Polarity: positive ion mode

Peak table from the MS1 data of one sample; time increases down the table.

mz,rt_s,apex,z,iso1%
142.992,838,1.9e1,-,-
526.426,838,8.1e0,-,-
183.967,838,7.1e0,-,-
141.984,839,5.1e1,-,-
658.519,839,1.6e1,-,-
158.963,840,1.2e1,-,-
576.544,840,7.1e0,-,-
102.124,840,7.1e0,-,-
466.423,841,1.5e1,-,-
101.071,841,2.4e1,-,-
452.416,841,1.5e1,-,-
156.992,841,1.4e1,-,-
102.096,841,7.8e0,-,-
137.970,842,1.2e1,-,-
138.978,842,1.1e1,-,-
385.297,842,9.0e0,-,-
182.966,842,4.3e1,-,-
834.621,842,1.4e1,-,-
454.418,842,1.0e1,-,-
417.241,842,9.1e0,-,-
178.997,842,7.3e0,-,-
291.889,842,7.1e0,-,-
526.437,843,1.4e1,-,-
101.507,843,1.2e1,-,-
364.350,843,1.1e1,-,-
101.511,843,1.4e1,-,-
140.997,844,5.6e1,-,-
145.956,844,3.3e1,-,-
100.011,844,2.2e1,-,-
158.964,844,2.1e1,-,-
113.965,844,2.0e1,-,-
241.891,845,2.6e1,-,-
142.996,845,1.8e1,-,-
128.958,845,1.2e1,-,-
746.553,845,1.6e1,-,-
137.965,845,1.2e1,-,-
187.976,845,7.1e0,-,-
610.623,845,6.8e0,-,-
185.986,846,1.0e1,-,-
774.567,846,7.1e0,-,-
110.019,846,2.5e1,-,-
165.986,846,2.1e1,-,-
117.961,846,1.6e1,-,-
421.369,846,9.1e0,-,-
111.959,846,7.1e0,-,-
113.016,847,3.7e1,-,-
399.305,847,1.2e1,-,-
101.070,848,2.4e1,-,-
378.346,848,1.3e1,-,-
478.448,848,9.1e0,-,-
614.501,848,9.3e0,-,-
429.323,848,9.0e0,-,-
335.163,849,1.1e1,-,-
167.994,849,7.1e0,-,-
141.984,849,5.1e1,-,-
576.557,849,1.7e1,-,-
125.973,849,1.1e1,-,-
100.955,849,8.3e0,-,-
603.565,849,8.1e0,-,-
142.993,850,2.7e1,-,-
101.073,850,2.1e1,-,-
114.017,850,1.0e1,-,-
156.986,850,8.1e0,-,-
658.522,851,1.3e1,-,-
141.955,851,2.7e1,-,-
113.518,852,1.1e1,-,-
618.606,852,8.1e0,-,-
161.972,852,7.1e0,-,-
167.988,852,8.1e0,-,-
286.910,853,1.5e1,-,-
125.967,853,1.2e1,-,-
526.436,853,1.1e1,-,-
578.567,853,9.1e0,-,-
355.296,853,7.1e0,-,-
101.070,854,2.3e1,-,-
566.561,854,8.1e0,-,-
636.631,854,7.9e0,-,-
560.541,854,7.7e0,-,-
144.986,854,1.5e1,-,-
480.450,854,1.0e1,-,-
115.966,855,3.1e1,-,-
313.893,855,8.1e0,-,-
571.447,855,7.1e0,-,-
113.963,856,1.4e1,-,-
570.464,856,1.7e1,-,-
185.987,856,1.2e1,-,-
536.516,857,6.3e0,-,-
144.982,857,1.4e1,-,-
494.476,857,1.2e1,-,-
182.195,857,9.1e0,-,-
241.888,858,2.3e1,-,-
508.499,858,7.1e0,-,-
635.650,858,6.8e0,-,-
223.991,859,2.5e1,-,-
138.981,859,1.3e1,-,-
578.576,859,1.0e1,-,-
158.963,860,1.7e1,-,-
394.347,860,7.1e0,-,-
650.650,860,1.1e1,-,-
604.574,860,9.1e0,-,-
552.551,861,1.8e1,-,-
590.561,861,1.3e1,-,-
634.647,861,9.1e0,-,-
565.543,861,9.1e0,-,-
167.990,861,7.1e0,-,-
590.570,862,1.3e1,-,-
393.815,862,7.1e0,-,-
594.612,862,1.0e1,-,-
570.449,862,9.1e0,-,-
534.515,863,8.7e0,-,-
178.989,863,8.1e0,-,-
113.968,863,1.7e1,-,-
480.447,863,1.7e1,-,-
101.010,864,1.5e1,-,-
408.372,864,1.0e1,-,-
223.992,864,3.0e1,-,-
101.073,864,2.3e1,-,-
422.379,864,1.6e1,-,-
114.014,864,1.3e1,-,-
606.594,864,9.1e0,-,-
182.966,865,3.9e1,-,-
566.576,865,1.4e1,-,-
137.963,865,1.1e1,-,-
518.485,865,1.0e1,-,-
286.912,865,1.2e1,-,-
715.200,865,9.1e0,-,-
101.962,866,9.1e0,-,-
140.997,866,5.3e1,-,-
141.989,866,2.9e1,-,-
378.365,866,1.7e1,-,-
580.584,866,1.4e1,-,-
494.818,866,1.1e1,-,-
147.956,866,1.0e1,-,-
596.614,866,9.1e0,-,-
512.514,867,1.3e1,-,-
518.474,867,1.1e1,-,-
245.884,867,3.2e1,-,-
567.567,867,7.1e0,-,-
144.985,868,1.9e1,-,-
165.989,868,2.1e1,-,-
110.020,868,2.1e1,-,-
581.575,868,1.0e1,-,-
117.966,869,1.5e1,-,-
590.562,869,1.4e1,-,-
138.973,869,1.2e1,-,-
185.991,869,1.1e1,-,-
100.960,869,1.0e1,-,-
406.296,869,7.1e0,-,-
311.264,869,2.3e1,-,-
408.374,869,1.3e1,-,-
137.968,869,1.1e1,-,-
245.884,870,3.2e1,-,-
512.540,870,1.2e1,-,-
442.453,870,1.0e1,-,-
530.469,870,7.1e0,-,-
145.959,870,2.8e1,-,-
481.457,870,9.0e0,-,-
103.959,870,8.1e0,-,-
141.982,871,5.3e1,-,-
113.967,871,1.4e1,-,-
536.526,871,1.3e1,-,-
635.649,871,8.1e0,-,-
565.557,871,8.1e0,-,-
676.689,871,8.1e0,-,-
575.541,871,8.1e0,-,-
313.907,871,1.0e1,-,-
102.128,871,8.4e0,-,-
553.574,871,6.6e0,-,-
293.900,872,7.1e0,-,-
534.508,873,1.6e1,-,-
604.581,873,9.1e0,-,-
270.596,873,8.1e0,-,-
124.961,873,7.1e0,-,-
241.883,873,2.0e1,-,-
480.466,873,1.1e1,-,-
290.608,873,1.0e1,-,-
578.578,874,1.4e1,-,-
650.651,874,1.2e1,-,-
530.458,874,1.1e1,-,-
611.633,874,1.0e1,-,-
569.588,874,8.1e0,-,-
522.509,875,1.6e1,-,-
562.551,875,1.3e1,-,-
516.472,875,6.4e0,-,-
101.509,875,1.8e1,-,-
146.977,875,1.3e1,-,-
256.918,875,1.3e1,-,-
570.475,875,9.1e0,-,-
443.332,875,7.9e0,-,-
685.158,875,7.1e0,-,-
144.985,876,2.2e1,-,-
538.530,876,1.3e1,-,-
422.389,876,1.3e1,-,-
622.634,876,1.2e1,-,-
311.263,876,4.7e1,-,-
117.960,876,1.3e1,-,-
498.508,876,7.1e0,-,-
539.548,876,7.1e0,-,-
141.958,877,2.6e1,-,-
115.963,877,2.0e1,-,-
